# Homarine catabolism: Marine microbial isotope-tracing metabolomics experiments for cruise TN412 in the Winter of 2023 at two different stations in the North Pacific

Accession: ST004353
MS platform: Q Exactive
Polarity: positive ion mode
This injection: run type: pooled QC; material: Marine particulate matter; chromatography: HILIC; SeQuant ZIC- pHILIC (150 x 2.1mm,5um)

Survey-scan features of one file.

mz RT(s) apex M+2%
206.102 630 2.4e4 -
167.106 631 1.4e5 -
168.103 631 6.9e4 -
164.090 631 6.0e4 -
170.048 631 2.9e4 -
84.045 631 2.5e4 -
168.109 632 9.2e4 -
161.092 632 7.1e4 -
67.055 632 6.2e4 -
182.060 632 5.0e4 -
160.023 632 3.1e4 -
167.100 632 2.8e4 -
60.058 633 4.8e4 -
164.096 633 3.3e4 -
105.045 633 3.2e4 -
213.094 635 9.6e4 -
270.148 635 9.5e4 -
182.094 635 6.1e4 -
130.063 635 5.7e4 -
142.061 635 2.5e4 -
204.053 636 7.2e4 -
146.058 637 9.7e4 -
133.061 637 2.9e4 -
239.159 637 2.6e4 -
173.092 637 2.5e4 -
237.146 638 1.0e5 -
139.018 638 4.7e4 -
113.035 638 3.7e4 -
157.026 639 1.7e5 -
148.097 639 6.0e4 -
158.118 639 3.4e4 -
234.185 639 2.9e4 -
343.296 639 2.7e4 -
117.102 640 3.3e4 -
170.027 640 3.1e4 -
174.076 640 2.7e4 -
60.058 641 3.5e4 -
215.088 641 3.3e4 -
233.112 642 4.1e4 -
199.169 642 2.8e4 -
